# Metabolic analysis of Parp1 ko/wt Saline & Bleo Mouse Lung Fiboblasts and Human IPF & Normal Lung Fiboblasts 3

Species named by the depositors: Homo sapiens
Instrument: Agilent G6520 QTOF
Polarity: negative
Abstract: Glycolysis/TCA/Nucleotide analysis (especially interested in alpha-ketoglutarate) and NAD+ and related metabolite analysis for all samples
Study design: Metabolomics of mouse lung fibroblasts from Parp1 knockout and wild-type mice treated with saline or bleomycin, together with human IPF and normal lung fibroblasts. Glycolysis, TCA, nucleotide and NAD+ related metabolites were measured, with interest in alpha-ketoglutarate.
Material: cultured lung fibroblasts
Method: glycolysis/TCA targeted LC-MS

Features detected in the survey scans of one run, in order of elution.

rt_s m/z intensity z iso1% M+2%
715 446.896 8.6e2 - - -
715 820.908 7.0e2 - - -
716 590.938 1.6e3 - - -
717 984.006 1.2e3 - - -
717 715.029 9.5e2 - - -
718 908.051 1.9e3 1 34 -
718 388.027 1.8e3 - - -
718 426.936 1.3e3 - - -
718 528.977 9.0e2 - - -
718 257.045 8.5e2 - - -
718 666.855 7.9e2 - - -
718 716.904 7.0e2 - - -
719 502.939 1.2e3 - - -
719 225.099 1.1e3 - - -
719 378.930 9.8e2 - - -
719 516.948 8.7e2 - - -
719 1176.234 8.3e2 - - -
720 306.025 2.1e3 - - -
720 171.100 1.1e3 - - -
720 470.032 8.2e2 - - -
720 796.949 8.1e2 - - -
721 402.975 2.6e3 - - -
721 509.019 2.2e3 - - -
721 281.250 1.1e3 - - -
721 610.898 9.9e2 - - -
721 566.895 8.8e2 - - -
721 130.086 8.3e2 - - -
721 200.971 7.7e2 - - -
722 183.005 7.8e2 - - -
722 709.931 7.6e2 - - -
723 508.939 1.7e3 - - -
723 171.136 1.2e3 - - -
724 285.099 1.2e3 - - -
724 460.933 8.0e2 - - -
724 728.993 7.1e2 - - -
725 284.264 1.2e3 - - -
725 346.015 8.2e2 - - -
725 255.103 7.7e2 - - -
726 307.023 7.0e2 - - -
727 283.067 1.7e3 - - -
727 286.972 1.4e3 - - -
728 614.976 1.2e3 - - -
728 598.951 8.4e2 - - -
728 380.929 8.1e2 - - -
728 339.034 7.0e2 - - -
730 690.901 7.2e2 - - -
731 422.931 7.7e2 - - -
731 334.125 7.1e2 - - -
732 502.942 8.1e2 - - -
733 256.931 1.1e3 - - -
733 200.891 8.8e2 - - -
733 224.933 8.5e2 - - -
733 285.096 8.4e2 - - -
734 238.967 8.2e2 - - -
734 255.106 8.1e2 - - -
735 284.266 1.3e3 - - -
735 444.896 1.1e3 - - -
735 193.051 8.1e2 - - -
736 173.104 2.1e3 - - -
736 346.018 9.1e2 - - -
736 164.976 8.6e2 - - -
736 217.117 7.7e2 - - -
737 410.902 9.5e2 - - -
737 492.906 9.4e2 - - -
738 434.946 1.1e3 - - -
739 340.988 1.3e3 - - -
739 656.991 1.2e3 - - -
739 258.986 1.0e3 - - -
739 183.006 8.1e2 - - -
739 680.954 7.9e2 - - -
740 368.974 1.7e3 - - -
740 131.080 9.0e2 - - -
740 574.904 8.6e2 - - -
740 502.862 7.3e2 - - -
741 222.936 2.7e3 - - -
741 982.399 7.3e2 - - -
742 322.966 1.2e3 - - -
742 256.851 8.8e2 - - -
742 192.980 8.4e2 - - -
742 258.849 8.1e2 - - -
742 338.853 7.2e2 - - -
743 249.032 1.5e3 - - -
743 552.935 7.4e2 - - -
744 306.936 1.4e3 - - -
744 282.892 9.6e2 - - -
744 996.278 8.0e2 - - -
745 446.896 7.7e2 - - -
745 340.928 7.6e2 - - -
746 444.901 1.2e3 - - -
746 378.929 7.8e2 - - -
747 256.931 7.9e2 - - -
748 450.978 1.6e3 - - -
749 204.970 1.4e3 - - -
749 984.011 1.2e3 - - -
749 335.078 8.6e2 - - -
750 298.923 8.3e2 - - -
751 173.005 1.1e3 - - -
753 121.031 1.0e3 - - -
753 130.086 8.7e2 - - -
753 171.023 7.6e2 - - -
